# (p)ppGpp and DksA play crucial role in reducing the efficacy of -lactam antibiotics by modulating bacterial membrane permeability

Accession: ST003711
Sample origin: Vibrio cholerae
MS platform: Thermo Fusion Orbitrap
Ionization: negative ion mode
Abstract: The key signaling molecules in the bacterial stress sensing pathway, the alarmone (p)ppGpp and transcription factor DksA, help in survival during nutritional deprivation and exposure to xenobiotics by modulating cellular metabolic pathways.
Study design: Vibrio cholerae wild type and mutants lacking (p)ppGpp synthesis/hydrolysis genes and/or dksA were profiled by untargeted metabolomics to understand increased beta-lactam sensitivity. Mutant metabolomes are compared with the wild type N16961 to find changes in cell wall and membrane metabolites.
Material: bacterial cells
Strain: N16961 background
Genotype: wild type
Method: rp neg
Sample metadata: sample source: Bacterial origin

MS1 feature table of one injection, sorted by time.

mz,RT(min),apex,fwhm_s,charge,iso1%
244.8847,3.24,2.3e3,7,-,-
250.9211,3.24,2.1e3,11,-,-
267.8481,3.27,2.9e4,175,-,-
375.8436,3.27,8.5e3,117,-,-
342.9479,3.27,4.1e3,16,-,-
324.9082,3.27,3.1e3,16,-,-
574.7597,3.27,2.5e3,27,-,-
227.8944,3.30,1.8e4,129,-,-
145.0141,3.30,6.2e3,37,-,-
556.8162,3.30,2.7e3,12,-,-
110.9851,3.30,2.7e3,30,-,-
460.8215,3.30,2.7e3,11,-,-
199.8869,3.33,8.5e3,97,-,-
274.1411,3.33,5.6e3,7,-,-
115.0147,3.33,5.3e3,96,-,-
134.9878,3.33,4.7e3,96,-,-
162.8933,3.33,4.5e3,42,-,-
297.8619,3.33,3.3e3,21,-,-
520.9108,3.33,3.1e3,16,-,-
102.9486,3.36,1.7e4,335,-,-
289.0204,3.36,5.3e3,12,-,-
140.0352,3.36,4.4e3,21,-,-
456.8617,3.36,4.1e3,71,-,-
507.8761,3.36,3.9e3,39,-,-
393.8499,3.36,3.2e3,30,-,-
295.9054,3.36,3.1e3,27,-,-
130.9575,3.36,3.0e3,28,-,-
139.0399,3.36,2.5e3,18,-,-
139.0147,3.36,2.4e3,14,-,-
119.9468,3.39,3.3e4,16,-,-
192.9288,3.39,2.9e4,174,-,-
320.9039,3.39,6.3e3,80,-,-
369.8439,3.39,2.8e3,16,-,-
403.8787,3.41,5.5e3,96,-,-
297.9008,3.41,5.3e3,64,-,-
173.1182,3.41,3.5e3,21,-,-
547.8561,3.41,2.7e3,11,-,-
303.8963,3.41,2.7e3,16,-,-
134.0471,3.44,3.5e4,21,-,-
163.9287,3.44,9.0e3,90,-,-
257.0780,3.44,7.3e3,7,-,-
220.8452,3.44,3.9e3,50,-,-
344.1464,3.44,3.4e3,7,-,-
171.0063,3.44,2.9e3,21,-,-
456.8788,3.44,2.7e3,21,-,-
199.0976,3.44,2.6e3,11,-,-
112.9996,3.47,1.5e4,11,-,-
443.8311,3.47,7.3e3,53,-,-
388.8914,3.47,7.0e3,154,-,-
332.1465,3.47,5.0e3,7,-,-
266.8509,3.47,4.0e3,81,-,-
330.8993,3.47,4.0e3,50,-,-
176.9602,3.47,3.1e3,11,-,-
213.0041,3.50,1.6e4,14,-,-
375.8781,3.50,1.2e4,99,-,-
90.7733,3.50,6.2e3,12,-,-
530.8661,3.50,3.3e3,30,-,-
125.0243,3.50,2.8e3,14,-,-
350.0720,3.53,1.2e4,7,-,-
161.8498,3.53,9.4e3,99,-,-
345.0803,3.53,7.5e3,7,-,-
232.9148,3.53,5.2e3,92,-,-
283.9134,3.53,4.2e3,41,-,-
141.0191,3.53,4.0e3,23,-,-
257.9548,3.53,3.3e3,12,-,-
104.9279,3.53,3.1e3,18,-,-
224.8270,3.53,2.9e3,18,-,-
117.9285,3.56,2.4e4,144,-,-
90.9929,3.56,2.1e4,41,-,-
170.0458,3.56,1.5e4,7,-,-
91.0113,3.56,1.5e4,11,-,-
90.9954,3.56,1.3e4,28,-,-
657.1334,3.56,6.0e3,16,-,-
460.8558,3.56,3.8e3,51,-,-
232.9445,3.56,3.6e3,23,-,-
401.8524,3.56,3.3e3,16,-,-
511.8185,3.56,2.9e3,11,-,-
181.9174,3.56,2.9e3,25,-,-
188.0564,3.59,2.5e4,7,-,-
305.8609,3.59,4.1e3,34,-,-
291.8838,3.59,3.8e3,12,-,-
374.9069,3.59,3.5e3,25,-,-
138.8600,3.59,3.3e3,30,-,-
216.9373,3.59,3.2e3,16,-,-
159.0298,3.62,2.2e4,11,-,-
90.9922,3.62,1.3e4,23,-,-
153.8998,3.62,7.7e3,161,-,-
452.9230,3.62,5.7e3,39,-,-
127.0030,3.62,4.9e3,11,-,-
392.8685,3.62,3.9e3,50,-,-
234.8559,3.62,3.8e3,23,-,-
469.9132,3.62,3.3e3,11,-,-
146.9340,3.62,2.9e3,11,-,-
410.8127,3.62,2.3e3,16,-,-
123.0198,3.62,2.2e3,14,-,-
689.0881,3.65,1.2e4,34,-,-
213.8732,3.65,5.5e3,124,-,-
300.9023,3.65,4.4e3,25,-,-
83.0136,3.65,4.3e3,11,-,-
357.8730,3.65,3.6e3,23,-,-
257.9191,3.65,2.9e3,28,-,-
119.9468,3.68,3.4e4,14,-,-
324.8464,3.68,5.2e3,74,-,-
700.0777,3.68,4.8e3,32,-,-
401.9257,3.68,4.4e3,55,-,-
395.9087,3.68,3.3e3,39,-,-
102.0276,3.68,2.7e3,16,-,-
164.0352,3.68,2.5e3,46,-,-
91.0138,3.71,2.5e4,14,-,-
325.8623,3.71,1.3e4,321,-,-
378.0978,3.71,9.2e3,7,-,-
91.2348,3.71,7.9e3,35,-,-
191.9318,3.71,7.2e3,315,-,-
114.9897,3.71,6.8e3,44,-,-
146.9311,3.71,5.6e3,16,-,-
370.8864,3.71,5.0e3,41,-,-
324.9428,3.71,5.0e3,19,-,-
324.8810,3.71,4.7e3,88,-,-
170.9441,3.71,4.6e3,48,-,-
233.9470,3.71,4.5e3,16,-,-
264.9346,3.71,3.7e3,23,-,-
147.9389,3.71,3.4e3,34,-,-
92.0097,3.71,3.0e3,19,-,-
255.9220,3.71,2.9e3,9,-,-
307.8907,3.74,1.3e4,101,-,-
182.8966,3.74,1.1e4,400,-,-
159.8786,3.74,9.2e3,39,-,-
161.8756,3.74,7.3e3,18,-,-
104.9278,3.74,3.6e3,19,-,-
135.0504,3.74,2.7e3,30,-,-
259.1301,3.77,2.7e4,7,-,-
127.0399,3.77,2.1e4,9,-,-
191.8551,3.77,1.8e4,127,-,-
91.0151,3.77,1.1e4,9,-,-
271.0098,3.77,5.9e3,18,-,-
149.0242,3.77,5.6e3,110,-,-
401.0159,3.77,4.5e3,21,-,-
288.9367,3.77,3.7e3,14,-,-
169.8336,3.77,3.1e3,21,-,-
74.0245,3.77,2.8e3,21,-,-
139.0399,3.77,2.6e3,16,-,-
278.9028,3.77,2.2e3,12,-,-
143.0348,3.80,8.3e3,157,-,-
464.0983,3.80,6.5e3,16,-,-
133.0504,3.80,5.7e3,9,-,-
155.0097,3.80,5.3e3,142,-,-
88.0120,3.80,4.4e3,71,-,-
256.8221,3.80,4.2e3,34,-,-
102.0195,3.83,2.8e4,37,-,-
411.0121,3.83,1.6e4,5,-,-
200.0176,3.83,1.5e4,7,-,-
188.0564,3.83,7.5e3,11,-,-
323.9095,3.83,4.2e3,50,-,-
179.0349,3.83,4.0e3,57,-,-
118.9318,3.83,2.7e3,12,-,-
525.1283,3.86,3.5e4,18,1,12
535.6177,3.86,8.0e3,14,-,-
178.0873,3.86,6.4e3,14,-,-
238.1085,3.86,5.9e3,16,-,-
199.0976,3.86,3.1e3,51,-,-
159.0073,3.89,4.2e3,46,-,-
124.0402,3.89,3.9e3,57,-,-
169.0869,3.89,3.3e3,19,-,-
397.0316,3.92,2.0e4,7,-,-
217.1194,3.92,2.0e4,5,-,-
135.0310,3.92,1.7e4,7,-,-
471.0360,3.92,1.5e4,7,-,-
551.0823,3.92,7.3e3,12,-,-
283.0817,3.95,3.0e4,7,-,-
427.0069,3.95,2.9e4,7,-,-
340.0432,3.95,2.1e4,7,-,-
171.0298,3.95,1.4e4,11,-,-
486.0470,3.95,1.2e4,7,-,-
593.1564,3.95,8.1e3,7,-,-
68.9955,3.95,4.6e3,50,-,-
376.0666,3.98,2.4e4,7,-,-
90.9953,3.98,1.3e4,16,-,-
194.9886,3.98,9.3e3,32,-,-
141.0188,3.98,4.4e3,35,-,-
134.9878,3.98,3.4e3,16,-,-
179.0560,3.98,2.7e3,11,-,-
603.6613,4.00,1.4e4,14,2,50
146.9613,4.00,1.2e4,149,-,-
166.8331,4.00,5.6e3,96,-,-
85.0293,4.00,5.4e3,53,-,-
878.1759,4.00,4.8e3,7,-,-
438.5842,4.03,3.5e4,14,2,34
148.0614,4.03,6.5e3,18,-,-
242.8876,4.03,4.4e3,23,-,-
392.8685,4.03,4.3e3,21,-,-
155.0713,4.03,3.9e3,19,-,-
324.9082,4.03,3.7e3,19,-,-
492.8055,4.03,3.7e3,18,-,-
216.9372,4.03,3.5e3,21,-,-
91.0135,4.06,1.7e4,9,-,-
332.1465,4.06,1.5e4,5,-,-
325.9012,4.06,6.0e3,44,-,-
225.0381,4.06,5.2e3,11,-,-
189.8706,4.06,4.1e3,55,-,-
197.8898,4.09,2.4e4,260,-,-
500.0960,4.09,7.6e3,14,-,-
237.9078,4.09,3.7e3,18,-,-
617.2245,4.09,3.3e3,96,-,-
107.9936,4.09,3.2e3,62,-,-
190.8585,4.09,3.2e3,16,-,-
201.8892,4.09,3.0e3,16,-,-
172.8678,4.12,1.9e4,323,-,-
197.8079,4.12,1.4e4,28,-,-
662.2164,4.12,1.0e4,12,-,-
114.0195,4.12,5.3e3,381,-,-
514.8936,4.12,4.7e3,23,-,-
231.9436,4.12,3.9e3,64,-,-
148.9389,4.12,3.8e3,19,-,-
488.8288,4.12,3.4e3,21,-,-
350.9284,4.12,3.0e3,11,-,-
155.8969,4.12,2.4e3,12,-,-
127.0148,4.15,1.8e4,418,-,-
99.0449,4.15,7.3e3,78,-,-
258.8191,4.15,4.0e3,25,-,-
297.8274,4.15,3.9e3,16,-,-
256.8221,4.15,3.7e3,28,-,-
307.8957,4.15,3.2e3,14,-,-
174.8283,4.15,3.0e3,21,-,-
391.8969,4.15,2.8e3,16,-,-
83.0501,4.18,2.8e4,9,-,-
173.0455,4.18,4.8e3,11,-,-
370.8865,4.18,4.4e3,21,-,-
163.8395,4.18,4.1e3,67,-,-
123.0198,4.18,3.9e3,14,-,-
433.8371,4.18,3.6e3,12,-,-
133.0141,4.18,3.5e3,35,-,-
472.8338,4.18,3.4e3,23,-,-
139.0035,4.18,3.3e3,28,-,-
368.8899,4.18,3.2e3,18,-,-
112.0402,4.18,2.6e3,23,-,-
180.8996,4.21,3.2e4,431,-,-
147.0120,4.21,1.8e4,11,-,-
560.1452,4.21,1.7e4,9,2,50
188.9331,4.21,1.5e4,292,-,-
275.9062,4.21,1.2e4,388,-,-
374.9067,4.21,5.5e3,19,-,-
536.1194,4.21,5.5e3,12,-,-
147.9391,4.21,4.8e3,25,-,-
520.9107,4.21,3.8e3,16,-,-
511.8528,4.21,3.5e3,16,-,-
428.8714,4.21,3.2e3,14,-,-
484.0491,4.24,2.0e4,9,-,-
141.0556,4.24,1.5e4,7,-,-
150.9828,4.24,1.4e4,276,-,-
349.0266,4.24,1.4e4,14,-,-
230.5298,4.24,1.1e4,9,-,-
530.8661,4.24,4.4e3,23,-,-
309.8564,4.24,4.0e3,18,-,-
167.8366,4.24,3.4e3,23,-,-
317.8306,4.27,8.2e3,131,-,-
191.9289,4.27,5.6e3,232,-,-
111.0086,4.27,3.9e3,46,-,-
201.1132,4.27,3.2e3,18,-,-
164.0352,4.27,3.0e3,18,-,-
136.0402,4.27,2.4e3,12,-,-
442.0525,4.30,9.8e3,16,-,-
610.6300,4.30,5.4e3,30,-,-
219.9515,4.30,3.7e3,28,-,-
216.8801,4.30,3.6e3,25,-,-
285.0005,4.30,3.3e3,32,-,-
228.9603,4.33,2.1e4,278,-,-
633.1104,4.33,1.8e4,5,2,99
614.6377,4.33,1.8e4,5,-,-
315.8335,4.33,1.3e4,163,-,-
141.8679,4.33,1.3e4,30,-,-
607.6428,4.33,1.2e4,9,2,58
621.1219,4.33,8.1e3,9,-,-
625.6291,4.33,7.9e3,11,-,-
629.1382,4.33,7.7e3,7,-,-
615.1400,4.33,6.3e3,11,-,-
235.9088,4.33,3.9e3,16,-,-
361.8725,4.33,3.6e3,25,-,-
386.8596,4.33,3.3e3,12,-,-
192.9589,4.33,2.8e3,11,-,-
191.8551,4.36,2.1e4,71,-,-
190.0179,4.36,1.0e4,73,-,-
327.8593,4.36,6.4e3,44,-,-
195.8552,4.36,3.6e3,64,-,-
271.8350,4.36,2.9e3,21,-,-
101.9336,4.36,2.7e3,18,-,-
213.9152,4.36,2.5e3,16,-,-
671.1488,4.39,1.9e4,9,-,-
443.8311,4.39,5.0e3,65,-,-
130.9575,4.39,3.6e3,11,-,-
90.9927,4.42,1.7e4,64,-,-
142.9750,4.42,4.7e3,103,-,-
150.9987,4.42,3.2e3,32,-,-
208.9363,4.42,2.8e3,25,-,-
310.0022,4.45,2.7e4,7,-,-
584.1741,4.45,1.4e4,19,2,55
213.1245,4.45,5.2e3,12,-,-
137.8989,4.45,4.0e3,11,-,-
257.9586,4.45,4.0e3,9,-,-
88.9879,4.45,3.3e3,11,-,-
346.1622,4.48,2.9e4,9,-,-
91.0132,4.48,1.1e4,21,-,-
161.8424,4.48,4.7e3,65,-,-
208.9352,4.48,4.5e3,44,-,-
173.0455,4.48,3.4e3,32,-,-
138.9067,4.51,5.8e3,312,-,-
488.8287,4.51,3.7e3,25,-,-
511.8528,4.51,3.5e3,23,-,-
115.9205,4.54,3.0e4,101,-,-
91.2351,4.54,5.5e3,14,-,-
196.9439,4.54,5.4e3,161,-,-
163.8468,4.54,4.4e3,42,-,-
162.9398,4.54,4.4e3,18,-,-
456.8789,4.54,3.8e3,14,-,-
125.0242,4.54,3.3e3,27,-,-
119.9073,4.54,3.2e3,14,-,-
262.9119,4.54,3.0e3,23,-,-
241.0832,4.56,2.9e4,7,-,-
207.9186,4.56,2.7e4,368,-,-
128.8779,4.56,9.0e3,154,-,-
123.0086,4.56,8.7e3,92,-,-
409.0064,4.56,7.2e3,11,-,-
88.0120,4.56,4.8e3,48,-,-
246.9653,4.56,4.6e3,44,-,-
177.0403,4.56,4.5e3,32,-,-
592.8368,4.56,3.8e3,25,-,-
192.9326,4.56,3.4e3,64,-,-
324.8809,4.56,3.3e3,34,-,-
450.1194,4.56,3.2e3,7,-,-
382.5506,4.59,2.2e4,21,2,33
112.9991,4.59,2.0e4,111,-,-
232.8588,4.59,2.8e3,21,-,-
217.8502,4.59,2.5e3,14,-,-
179.0349,4.62,1.8e4,12,-,-
443.8656,4.62,8.0e3,57,-,-
168.9489,4.62,4.2e3,21,-,-
472.8342,4.62,4.2e3,23,-,-
176.9602,4.62,3.7e3,14,-,-
259.0014,4.62,3.4e3,9,-,-
220.1469,4.62,3.0e3,16,-,-
217.1194,4.65,1.8e4,7,-,-
91.2343,4.65,6.1e3,21,-,-
208.9363,4.65,6.0e3,11,-,-
244.1304,4.65,5.3e3,14,-,-
391.8970,4.65,5.3e3,42,-,-
524.6703,4.65,5.2e3,11,-,-
320.9039,4.65,3.9e3,18,-,-
98.9557,4.65,3.5e3,12,-,-
311.9438,4.65,3.4e3,30,-,-
400.9095,4.65,3.3e3,12,-,-
356.8308,4.65,3.0e3,18,-,-
91.0287,4.65,2.5e3,14,-,-
523.1684,4.68,2.6e4,7,1,48
433.8367,4.68,3.8e3,18,-,-
228.9635,4.68,3.4e3,65,-,-
128.9594,4.71,3.0e4,489,-,-
136.8630,4.71,1.3e4,44,-,-
602.6718,4.71,9.7e3,11,-,-
370.8865,4.71,3.9e3,34,-,-
582.8812,4.71,3.7e3,25,-,-
148.9389,4.71,3.5e3,30,-,-
387.8760,4.71,3.1e3,32,-,-
192.9588,4.71,3.0e3,19,-,-
197.9632,4.74,1.5e4,51,-,-
460.8559,4.74,4.3e3,27,-,-
343.8673,4.74,4.0e3,7,-,-
377.0056,4.74,3.9e3,21,-,-
161.8498,4.74,3.8e3,37,-,-
256.9207,4.74,3.2e3,30,-,-
510.8816,4.74,2.9e3,12,-,-
135.0504,4.74,2.8e3,11,-,-
258.1461,4.77,3.1e4,5,-,-
91.0120,4.77,9.4e3,19,-,-
207.9761,4.77,5.6e3,115,-,-
535.0847,4.80,2.4e4,16,-,-
90.9954,4.80,1.4e4,44,-,-
535.5863,4.80,7.7e3,16,-,-
264.9346,4.80,5.8e3,42,-,-
524.8490,4.80,4.5e3,42,-,-
169.0869,4.80,4.1e3,58,-,-
191.0137,4.80,3.9e3,78,-,-
341.9330,4.80,3.3e3,11,-,-
249.9640,4.80,3.0e3,21,-,-
352.0644,4.83,2.3e4,5,-,-
136.8630,4.83,1.2e4,7,-,-
203.0561,4.83,9.9e3,5,-,-
144.9432,4.83,9.8e3,269,-,-
561.5406,4.83,8.9e3,19,2,56
588.6900,4.83,8.8e3,9,-,-
231.9436,4.83,5.1e3,39,-,-
297.9008,4.83,4.0e3,35,-,-
320.8645,4.83,3.7e3,30,-,-
133.0140,4.83,3.4e3,14,-,-
102.0195,4.86,2.8e4,73,-,-
259.1301,4.86,2.7e4,9,1,12
472.1033,4.86,2.7e4,7,-,-
91.2349,4.86,8.1e3,18,-,-
208.9366,4.86,5.3e3,11,-,-
396.8914,4.86,5.0e3,55,-,-
193.0354,4.86,4.7e3,58,-,-
125.0243,4.86,4.7e3,25,-,-
